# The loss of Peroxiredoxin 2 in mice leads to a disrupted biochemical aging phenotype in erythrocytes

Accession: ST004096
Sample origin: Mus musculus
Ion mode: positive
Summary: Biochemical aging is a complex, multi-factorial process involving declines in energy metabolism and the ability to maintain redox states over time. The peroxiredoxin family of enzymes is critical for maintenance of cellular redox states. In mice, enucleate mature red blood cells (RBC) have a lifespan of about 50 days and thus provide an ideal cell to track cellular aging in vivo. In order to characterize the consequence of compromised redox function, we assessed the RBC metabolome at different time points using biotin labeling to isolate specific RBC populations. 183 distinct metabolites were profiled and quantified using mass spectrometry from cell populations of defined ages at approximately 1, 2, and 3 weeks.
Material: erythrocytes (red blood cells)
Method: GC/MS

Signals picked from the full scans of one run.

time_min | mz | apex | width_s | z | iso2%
6.50 | 174.2 | 1.1e6 | 1 | 1 | 6
6.54 | 73.1 | 1.7e6 | 1 | - | -
6.54 | 282.2 | 8.5e5 | 1 | 1 | -
6.54 | 267.2 | 3.5e5 | 1 | 1 | 8
6.75 | 295.1 | 6.3e5 | 2 | - | -
6.76 | 73.0 | 5.8e6 | 2 | 1 | -
6.76 | 207.1 | 3.4e6 | 2 | 1 | 16
6.76 | 281.1 | 4.2e5 | 1 | - | -
6.77 | 75.1 | 3.6e5 | 3 | - | -
6.78 | 72.3 | 7.1e5 | 3 | - | -
6.78 | 299.2 | 3.8e5 | 3 | 1 | 21
6.78 | 206.2 | 3.7e5 | 3 | - | -
6.91 | 204.2 | 3.5e6 | 1 | 1 | 9
6.91 | 218.2 | 2.5e6 | 1 | 1 | 7
6.91 | 147.1 | 1.0e6 | 1 | 1 | 14
6.91 | 100.1 | 5.5e5 | 1 | - | -
6.91 | 203.3 | 4.9e5 | 1 | - | -
6.91 | 73.0 | 3.9e6 | 1 | 1 | 15
6.92 | 241.1 | 2.7e6 | 1 | 1 | 8
6.92 | 256.2 | 4.7e5 | 1 | - | -
7.04 | 216.2 | 4.1e5 | 1 | 1 | 9
7.04 | 72.1 | 4.1e5 | 1 | - | -
7.10 | 112.1 | 6.5e5 | 1 | 1 | -
7.10 | 96.1 | 3.9e5 | 1 | - | -
7.11 | 219.2 | 8.2e5 | 1 | - | -
7.11 | 291.2 | 4.3e5 | 1 | - | -
7.11 | 146.7 | 4.2e5 | 3 | - | -
7.11 | 73.0 | 2.3e6 | 1 | 1 | -
7.11 | 218.2 | 1.1e6 | 1 | - | -
7.11 | 117.1 | 6.0e5 | 1 | 1 | 10
7.12 | 86.2 | 3.5e5 | 2 | - | -
7.41 | 126.1 | 1.8e6 | 1 | 1 | -
7.74 | 71.1 | 3.5e5 | 2 | - | -
7.75 | 72.1 | 4.3e5 | 2 | - | -
7.82 | 147.1 | 1.9e6 | 2 | 1 | 12
7.82 | 151.1 | 5.6e5 | 1 | - | -
7.83 | 92.1 | 4.0e6 | 1 | 1 | 1
7.83 | 91.1 | 3.6e6 | 1 | - | -
7.83 | 190.3 | 1.0e6 | 1 | - | -
7.83 | 207.1 | 7.9e5 | 4 | 1 | 17
7.83 | 57.1 | 5.7e5 | 1 | - | -
7.84 | 73.0 | 3.5e6 | 1 | 1 | -
7.84 | 281.1 | 1.8e6 | 1 | 1 | 20
7.84 | 77.1 | 3.6e5 | 2 | - | -
7.89 | 73.0 | 2.5e6 | 1 | 1 | 16
7.89 | 147.1 | 1.3e6 | 1 | 1 | 12
8.08 | 194.7 | 3.5e5 | 1 | - | -
8.08 | 196.1 | 7.5e6 | 1 | 1 | 4
8.08 | 73.0 | 3.2e6 | 1 | 1 | -
8.08 | 147.1 | 9.0e5 | 1 | 1 | 13
8.08 | 195.4 | 6.6e5 | 1 | - | -
8.08 | 77.1 | 5.2e5 | 1 | 1 | -
8.12 | 73.0 | 2.8e6 | 1 | - | -
8.12 | 232.1 | 2.6e6 | 1 | 1 | 9
8.12 | 218.2 | 5.8e5 | 1 | - | -
8.13 | 100.0 | 4.7e5 | 1 | - | -
8.15 | 230.2 | 4.8e5 | 1 | - | -
8.15 | 72.1 | 4.4e5 | 3 | - | -
8.16 | 156.1 | 4.9e6 | 1 | 1 | 4
8.16 | 73.0 | 3.8e6 | 1 | 1 | 12
8.16 | 147.1 | 1.1e6 | 1 | 1 | 13
8.16 | 154.9 | 4.4e5 | 2 | - | -
8.16 | 258.2 | 4.4e5 | 1 | 1 | 14
8.39 | 73.1 | 6.1e5 | 2 | - | -
8.77 | 73.1 | 8.6e5 | 2 | - | -
8.83 | 246.2 | 2.3e6 | 1 | 1 | 11
8.83 | 128.0 | 7.8e5 | 1 | - | -
8.83 | 156.2 | 4.2e5 | 1 | - | -
8.83 | 73.1 | 2.7e6 | 2 | 1 | 19
8.83 | 147.1 | 1.1e6 | 2 | 1 | 11
8.92 | 72.7 | 3.5e5 | 2 | - | -
9.25 | 73.0 | 7.7e5 | 1 | - | -
9.25 | 147.1 | 4.5e5 | 2 | - | -
9.30 | 92.1 | 3.1e6 | 1 | 1 | 1
9.30 | 91.1 | 2.7e6 | 1 | - | -
9.30 | 218.2 | 6.1e5 | 1 | - | -
9.36 | 73.0 | 4.6e6 | 1 | 1 | 11
9.36 | 277.3 | 2.9e6 | 1 | 1 | 9
9.36 | 292.2 | 1.5e6 | 1 | 1 | 5
9.36 | 57.1 | 7.4e5 | 3 | - | -
9.36 | 221.2 | 6.0e5 | 1 | 1 | 12
9.36 | 57.1 | 6.5e5 | 2 | - | -
9.36 | 276.7 | 6.4e5 | 2 | - | -
9.57 | 73.0 | 2.2e6 | 1 | 1 | 14
9.57 | 227.2 | 1.1e6 | 1 | - | -
9.57 | 147.1 | 9.7e5 | 2 | 1 | 10
9.57 | 203.2 | 8.0e5 | 1 | - | -
9.72 | 271.3 | 4.4e6 | 1 | 1 | 6
9.72 | 129.1 | 1.8e6 | 1 | 1 | -
9.72 | 132.1 | 1.1e6 | 1 | - | -
9.72 | 74.1 | 8.7e5 | 2 | - | -
9.72 | 131.1 | 7.2e5 | 1 | - | -
9.73 | 73.0 | 5.7e6 | 1 | - | -
9.73 | 117.1 | 4.0e6 | 1 | 1 | 5
9.73 | 75.0 | 3.5e6 | 1 | 1 | 6
9.73 | 55.1 | 1.0e6 | 1 | - | -
9.73 | 145.1 | 8.6e5 | 1 | 1 | -
9.73 | 116.1 | 5.8e5 | 2 | - | -
9.73 | 72.2 | 5.6e5 | 2 | - | -
9.73 | 69.1 | 4.1e5 | 1 | - | -
9.75 | 299.2 | 5.4e5 | 1 | 1 | 11
9.84 | 253.1 | 7.5e5 | 2 | 1 | 13
9.85 | 155.1 | 1.1e6 | 2 | - | -
9.85 | 73.0 | 3.0e6 | 1 | 1 | 24
9.85 | 156.1 | 2.0e6 | 1 | 1 | 7
9.85 | 147.1 | 8.4e5 | 5 | - | -
9.85 | 155.3 | 7.0e5 | 3 | - | -
9.85 | 154.6 | 4.2e5 | 3 | - | -
9.85 | 245.1 | 4.0e5 | 1 | - | -
9.88 | 315.1 | 9.6e5 | 3 | 1 | 17
9.88 | 299.1 | 7.1e5 | 3 | 1 | -
10.04 | 218.1 | 1.8e7 | 1 | 1 | 7
10.04 | 73.0 | 1.5e7 | 1 | 1 | 8
10.04 | 226.1 | 6.5e6 | 1 | 1 | -
10.04 | 147.1 | 3.3e6 | 1 | 1 | 7
10.04 | 228.1 | 2.4e6 | 1 | 1 | 3
10.04 | 100.1 | 1.6e6 | 1 | - | -
10.04 | 225.3 | 1.2e6 | 1 | - | -
10.04 | 300.2 | 9.4e5 | 1 | 1 | 23
10.04 | 125.1 | 8.0e5 | 1 | 1 | -
10.04 | 133.1 | 4.0e5 | 2 | - | -
10.04 | 59.1 | 3.8e5 | 1 | - | -
10.04 | 101.1 | 3.7e5 | 1 | - | -
10.04 | 103.1 | 3.7e5 | 1 | - | -
10.04 | 71.3 | 3.6e5 | 1 | - | -
10.04 | 216.5 | 7.1e5 | 2 | - | -
10.04 | 71.9 | 6.9e5 | 2 | - | -
10.04 | 146.2 | 4.0e5 | 1 | - | -
10.07 | 265.2 | 3.4e6 | 1 | 1 | 10
10.07 | 73.0 | 2.5e6 | 1 | 1 | -
10.07 | 280.2 | 1.3e6 | 2 | 1 | 10
10.07 | 217.2 | 3.6e5 | 1 | 1 | 7
10.12 | 73.0 | 1.4e6 | 2 | - | -
10.12 | 147.1 | 7.2e5 | 1 | 1 | -
10.13 | 142.2 | 7.2e5 | 1 | - | -
10.25 | 217.2 | 9.6e5 | 2 | - | -
10.26 | 73.0 | 7.6e5 | 3 | 1 | -
10.52 | 73.1 | 1.5e6 | 1 | - | -
10.56 | 202.5 | 9.3e5 | 2 | - | -
10.56 | 145.2 | 3.6e5 | 1 | - | -
10.57 | 204.1 | 4.3e7 | 1 | 1 | 7
10.57 | 73.0 | 1.8e7 | 1 | 1 | 6
10.57 | 191.1 | 8.6e6 | 1 | 1 | 9
10.57 | 217.1 | 6.0e6 | 1 | 1 | 12
10.57 | 147.1 | 4.5e6 | 1 | - | -
10.57 | 189.1 | 2.1e6 | 1 | - | -
10.57 | 129.1 | 1.8e6 | 1 | 1 | 28
10.57 | 117.1 | 1.2e6 | 1 | 1 | 11
10.57 | 190.2 | 1.1e6 | 1 | - | -
10.57 | 133.0 | 1.0e6 | 1 | - | -
10.57 | 202.1 | 9.9e5 | 1 | - | -
10.57 | 72.0 | 9.8e5 | 1 | - | -
10.57 | 148.1 | 9.4e5 | 1 | - | -
10.57 | 103.0 | 9.3e5 | 1 | - | -
10.57 | 305.2 | 8.3e5 | 1 | 1 | 13
10.57 | 207.1 | 7.9e5 | 2 | 1 | 20
10.57 | 149.1 | 6.2e5 | 1 | 1 | 7
10.57 | 231.2 | 5.5e5 | 1 | - | -
10.57 | 201.2 | 5.4e5 | 1 | - | -
10.57 | 291.2 | 5.3e5 | 1 | 1 | 19
10.57 | 146.0 | 4.3e5 | 1 | - | -
10.57 | 216.2 | 4.2e5 | 1 | - | -
10.57 | 128.3 | 3.8e5 | 1 | - | -
10.57 | 221.1 | 3.8e5 | 1 | 1 | 21
10.57 | 203.2 | 1.5e6 | 2 | - | -
10.61 | 92.1 | 3.2e6 | 1 | 1 | 1
10.61 | 91.1 | 2.9e6 | 1 | - | -
10.61 | 246.3 | 5.1e5 | 1 | 1 | -
10.61 | 105.1 | 3.7e5 | 1 | - | -
10.64 | 204.1 | 6.7e5 | 1 | - | -
10.65 | 73.1 | 1.1e6 | 1 | - | -
10.65 | 191.2 | 5.4e5 | 1 | - | -
10.74 | 73.0 | 3.4e6 | 1 | 1 | 9
10.74 | 174.1 | 3.2e6 | 1 | 1 | 8
10.74 | 317.2 | 2.1e6 | 1 | 1 | 12
10.74 | 156.2 | 8.9e5 | 1 | - | -
10.74 | 128.1 | 8.2e5 | 1 | - | -
10.74 | 230.1 | 6.3e5 | 1 | 1 | 8
10.74 | 147.1 | 6.2e5 | 1 | - | -
11.00 | 203.2 | 5.2e6 | 2 | - | -
11.00 | 202.1 | 2.1e6 | 1 | - | -
11.00 | 231.1 | 9.5e5 | 1 | 1 | 26
11.00 | 216.2 | 9.2e5 | 1 | - | -
11.00 | 188.4 | 6.5e5 | 2 | - | -
11.00 | 145.1 | 6.3e5 | 1 | - | -
11.00 | 146.0 | 6.2e5 | 1 | - | -
11.00 | 243.2 | 5.6e5 | 1 | - | -
11.00 | 221.1 | 5.3e5 | 1 | - | -
11.00 | 187.5 | 4.1e5 | 1 | - | -
11.00 | 132.2 | 3.8e5 | 1 | - | -
11.00 | 317.2 | 3.7e5 | 1 | - | -
11.00 | 229.2 | 3.6e5 | 1 | - | -
11.00 | 204.1 | 6.0e7 | 1 | 1 | 9
11.00 | 73.0 | 3.4e7 | 1 | 1 | 6
11.00 | 191.1 | 1.6e7 | 1 | 1 | 9
11.00 | 147.1 | 1.0e7 | 1 | 1 | 9
11.00 | 217.1 | 9.1e6 | 1 | 1 | 11
11.00 | 189.1 | 4.3e6 | 1 | - | -
11.00 | 202.7 | 3.5e6 | 2 | - | -
11.00 | 129.1 | 2.6e6 | 1 | 1 | -
11.00 | 133.0 | 1.9e6 | 1 | 1 | 7
11.00 | 190.2 | 1.8e6 | 1 | - | -
11.00 | 103.0 | 1.8e6 | 1 | 1 | 8
11.00 | 117.0 | 1.6e6 | 1 | 1 | 13
11.00 | 305.2 | 1.1e6 | 1 | 1 | 16
11.00 | 291.2 | 1.0e6 | 1 | 1 | 19
11.00 | 131.1 | 1.0e6 | 1 | - | -
11.00 | 201.1 | 9.7e5 | 1 | - | -
11.00 | 145.6 | 6.9e5 | 1 | - | -
11.00 | 143.2 | 5.7e5 | 1 | - | -
11.00 | 215.4 | 5.5e5 | 1 | - | -
11.00 | 128.3 | 4.8e5 | 1 | - | -
11.00 | 59.1 | 4.6e5 | 1 | 1 | 15
11.00 | 71.2 | 4.6e5 | 2 | - | -
11.00 | 319.2 | 4.6e5 | 1 | 1 | 17
11.00 | 116.0 | 4.1e5 | 1 | - | -
11.00 | 89.1 | 3.5e5 | 1 | 1 | 16
11.00 | 71.7 | 7.0e5 | 1 | - | -
11.05 | 204.2 | 5.1e5 | 1 | - | -
11.36 | 73.0 | 2.3e6 | 1 | - | -
11.36 | 117.1 | 2.0e6 | 1 | 1 | 5
11.36 | 313.3 | 1.6e6 | 1 | 1 | 5
11.36 | 75.0 | 1.2e6 | 1 | 1 | 11
11.36 | 129.1 | 6.7e5 | 2 | - | -
11.36 | 145.1 | 5.1e5 | 1 | - | -
11.36 | 132.1 | 5.0e5 | 1 | - | -
11.36 | 55.1 | 4.3e5 | 1 | - | -
11.36 | 74.2 | 4.0e5 | 1 | - | -
11.55 | 73.0 | 2.7e6 | 1 | 1 | -
11.55 | 305.2 | 2.0e6 | 1 | 1 | 18
11.55 | 217.2 | 1.8e6 | 1 | 1 | 11
11.55 | 147.1 | 1.1e6 | 1 | - | -
11.55 | 318.2 | 9.0e5 | 1 | - | -
11.55 | 191.2 | 8.8e5 | 1 | 1 | 15
11.55 | 204.2 | 6.4e5 | 1 | 1 | -
11.58 | 320.2 | 4.5e5 | 1 | - | -
11.58 | 204.2 | 1.2e6 | 1 | - | -
11.58 | 191.1 | 5.3e5 | 1 | - | -
11.58 | 189.2 | 3.8e5 | 1 | - | -
11.58 | 205.2 | 3.6e5 | 1 | - | -
11.62 | 92.1 | 5.0e6 | 1 | 1 | 1
11.62 | 91.1 | 3.6e6 | 1 | - | -
11.62 | 274.3 | 1.0e6 | 1 | 1 | 5
11.62 | 133.1 | 5.1e5 | 1 | - | -
11.62 | 105.1 | 4.5e5 | 1 | - | -
11.62 | 57.2 | 4.4e5 | 1 | - | -
11.62 | 55.1 | 4.1e5 | 1 | - | -
11.63 | 73.0 | 1.1e6 | 1 | 1 | 23
11.63 | 217.2 | 5.9e5 | 1 | 1 | 6
11.63 | 299.1 | 4.2e5 | 1 | 1 | 26
12.02 | 299.1 | 3.8e5 | 1 | 1 | 16
12.02 | 73.0 | 1.5e6 | 2 | 1 | -
12.02 | 147.1 | 6.6e5 | 2 | 1 | -
12.06 | 75.0 | 4.8e5 | 2 | 1 | -
12.06 | 117.1 | 3.6e5 | 1 | 1 | 15
12.15 | 341.0 | 3.8e5 | 2 | - | -
12.16 | 73.0 | 2.2e6 | 1 | - | -
12.16 | 117.0 | 1.7e6 | 1 | 1 | 8
12.16 | 75.0 | 1.2e6 | 1 | 1 | 13
12.16 | 341.4 | 1.2e6 | 1 | 1 | 5
12.16 | 129.0 | 7.8e5 | 1 | - | -
12.16 | 132.1 | 4.7e5 | 1 | - | -
12.16 | 145.1 | 4.6e5 | 1 | 1 | -
12.16 | 55.1 | 4.2e5 | 1 | - | -
12.41 | 92.1 | 3.7e6 | 1 | 1 | 1
12.41 | 91.1 | 3.1e6 | 1 | - | -
12.41 | 302.3 | 8.8e5 | 1 | 1 | -
12.41 | 133.1 | 4.4e5 | 1 | - | -
12.41 | 55.1 | 3.6e5 | 1 | - | -
12.58 | 73.0 | 1.0e6 | 3 | - | -
12.58 | 204.2 | 4.2e5 | 1 | - | -
12.60 | 75.1 | 4.2e5 | 2 | - | -
12.62 | 258.2 | 4.2e5 | 1 | 1 | 14
12.88 | 174.2 | 6.8e5 | 1 | 1 | -
13.07 | 92.1 | 4.5e6 | 1 | 1 | 1
13.07 | 91.1 | 2.8e6 | 1 | - | -
13.07 | 330.3 | 5.8e5 | 1 | 1 | 6
13.07 | 55.1 | 4.7e5 | 1 | - | -
13.07 | 57.1 | 4.6e5 | 1 | 1 | -
13.07 | 133.1 | 3.8e5 | 1 | 1 | 15
13.07 | 105.1 | 3.8e5 | 1 | - | -
13.18 | 73.0 | 1.2e6 | 3 | 1 | -
13.18 | 217.2 | 4.4e5 | 1 | - | -
14.20 | 72.4 | 3.9e5 | 2 | - | -
14.65 | 133.1 | 5.7e5 | 1 | - | -
14.65 | 119.2 | 3.8e5 | 1 | 1 | -
14.71 | 333.4 | 1.9e6 | 1 | 1 | 5
14.71 | 374.5 | 1.9e6 | 1 | 1 | 4
14.71 | 359.4 | 1.5e6 | 2 | 1 | 6
14.71 | 373.5 | 1.3e6 | 1 | - | -
14.71 | 125.2 | 1.1e6 | 2 | - | -
14.71 | 261.3 | 8.4e5 | 2 | 1 | 9
14.71 | 150.2 | 6.8e5 | 2 | - | -
14.71 | 166.2 | 6.1e5 | 1 | - | -
14.71 | 164.2 | 5.7e5 | 2 | - | -
14.71 | 152.2 | 4.8e5 | 1 | - | -
14.71 | 139.2 | 4.7e5 | 2 | - | -
14.71 | 358.4 | 3.9e5 | 2 | - | -
14.71 | 98.2 | 3.7e5 | 2 | - | -
14.71 | 449.5 | 3.6e5 | 2 | 1 | -
14.72 | 165.2 | 9.8e5 | 2 | - | -
14.72 | 151.2 | 9.8e5 | 2 | - | -
14.72 | 76.1 | 9.5e5 | 2 | - | -
14.72 | 332.4 | 7.6e5 | 1 | - | -
14.72 | 113.2 | 6.9e5 | 2 | - | -
14.72 | 124.2 | 6.0e5 | 2 | - | -
14.72 | 72.0 | 5.3e5 | 2 | - | -
14.72 | 218.3 | 5.3e5 | 2 | - | -
14.72 | 221.2 | 5.1e5 | 2 | - | -
14.72 | 126.2 | 5.1e5 | 2 | - | -
14.72 | 153.2 | 4.5e5 | 2 | - | -
14.72 | 112.2 | 4.3e5 | 2 | - | -
14.72 | 220.3 | 4.1e5 | 2 | - | -
14.72 | 99.2 | 3.9e5 | 2 | - | -
14.72 | 328.0 | 1.0e6 | 2 | - | -
14.72 | 260.3 | 7.0e5 | 2 | - | -
14.72 | 136.2 | 6.1e5 | 2 | - | -
14.72 | 167.2 | 3.8e5 | 2 | - | -
14.72 | 190.2 | 3.7e5 | 2 | - | -
14.73 | 329.4 | 1.4e7 | 1 | 1 | 4
14.73 | 368.4 | 7.8e6 | 1 | 1 | 5
14.73 | 353.3 | 5.5e6 | 1 | 1 | 8
14.73 | 161.2 | 2.8e6 | 1 | - | -
14.73 | 247.3 | 2.8e6 | 2 | 1 | 10
14.73 | 83.1 | 2.3e6 | 1 | 1 | 30
14.73 | 458.5 | 2.3e6 | 1 | 1 | 10
14.73 | 123.1 | 1.9e6 | 2 | - | -
14.73 | 149.2 | 1.8e6 | 2 | - | -
14.73 | 275.3 | 1.7e6 | 1 | 1 | 6
14.73 | 163.2 | 1.7e6 | 2 | - | -
14.73 | 132.2 | 1.7e6 | 2 | - | -
14.73 | 144.2 | 1.4e6 | 1 | - | -
14.73 | 111.1 | 1.3e6 | 2 | - | -
14.73 | 199.2 | 1.3e6 | 1 | - | -
14.73 | 443.4 | 1.3e6 | 1 | 1 | 8
14.73 | 118.1 | 1.2e6 | 1 | - | -
14.73 | 148.2 | 1.2e6 | 2 | - | -
14.73 | 219.2 | 1.1e6 | 2 | - | -
14.73 | 158.2 | 1.0e6 | 1 | - | -
14.73 | 367.1 | 1.0e6 | 1 | - | -
14.73 | 116.2 | 9.9e5 | 1 | - | -
14.73 | 137.2 | 9.3e5 | 2 | - | -
14.73 | 115.1 | 9.1e5 | 1 | - | -
14.73 | 191.2 | 9.1e5 | 2 | - | -
14.73 | 205.3 | 8.9e5 | 2 | - | -
14.73 | 70.2 | 8.8e5 | 2 | - | -
14.73 | 301.3 | 8.7e5 | 1 | - | -
14.73 | 206.3 | 8.6e5 | 2 | - | -
14.73 | 326.2 | 7.9e5 | 1 | - | -
14.73 | 187.2 | 7.8e5 | 1 | - | -
14.73 | 259.3 | 7.4e5 | 2 | - | -
14.73 | 274.3 | 7.1e5 | 2 | - | -
14.73 | 110.2 | 6.4e5 | 2 | - | -
14.73 | 340.5 | 6.3e5 | 2 | - | -
14.73 | 227.2 | 6.2e5 | 1 | - | -
14.73 | 229.3 | 5.8e5 | 2 | - | -
14.73 | 200.3 | 5.7e5 | 1 | - | -
14.73 | 179.2 | 5.7e5 | 2 | - | -
14.73 | 104.0 | 5.5e5 | 2 | - | -
14.73 | 181.2 | 5.3e5 | 2 | - | -
14.73 | 141.2 | 5.1e5 | 1 | - | -
14.73 | 216.2 | 5.0e5 | 1 | - | -
14.73 | 204.3 | 4.9e5 | 2 | - | -
14.73 | 196.3 | 4.7e5 | 1 | - | -
14.73 | 195.2 | 4.2e5 | 1 | - | -
14.73 | 188.2 | 4.2e5 | 1 | - | -
14.73 | 192.2 | 3.8e5 | 2 | - | -
14.73 | 241.4 | 3.6e5 | 1 | - | -
14.73 | 129.0 | 2.3e7 | 1 | 1 | 19
14.73 | 73.0 | 1.6e7 | 1 | 1 | -
14.73 | 75.0 | 8.7e6 | 1 | - | -
14.73 | 119.1 | 7.2e6 | 1 | - | -
14.73 | 95.1 | 7.0e6 | 1 | 1 | 22
14.73 | 121.1 | 6.3e6 | 1 | - | -
14.73 | 57.1 | 5.6e6 | 1 | 1 | 6
14.73 | 107.1 | 5.6e6 | 1 | - | -
14.73 | 145.1 | 5.4e6 | 1 | - | -
14.73 | 81.1 | 5.1e6 | 1 | 1 | -
14.73 | 55.1 | 5.1e6 | 1 | - | -
14.73 | 69.1 | 4.7e6 | 1 | - | -
14.73 | 105.1 | 4.7e6 | 1 | - | -
14.73 | 93.1 | 4.2e6 | 1 | - | -
14.73 | 71.1 | 4.1e6 | 1 | - | -
14.73 | 133.1 | 4.1e6 | 1 | - | -
14.73 | 120.2 | 4.0e6 | 1 | - | -
14.73 | 328.4 | 3.9e6 | 1 | - | -
14.73 | 109.1 | 3.8e6 | 1 | - | -
14.73 | 159.1 | 3.8e6 | 1 | - | -
14.73 | 91.1 | 3.7e6 | 1 | - | -
14.73 | 147.2 | 3.6e6 | 2 | - | -
14.73 | 143.1 | 3.3e6 | 1 | - | -
14.73 | 67.1 | 3.2e6 | 1 | - | -
14.73 | 213.2 | 3.1e6 | 1 | - | -
14.73 | 255.3 | 3.0e6 | 1 | 1 | 8
14.73 | 79.1 | 2.8e6 | 1 | - | -
14.73 | 135.1 | 2.7e6 | 2 | - | -
14.73 | 128.1 | 2.2e6 | 2 | - | -
14.73 | 160.2 | 2.2e6 | 1 | - | -
14.73 | 117.1 | 2.1e6 | 1 | - | -
14.73 | 327.3 | 1.9e6 | 1 | - | -
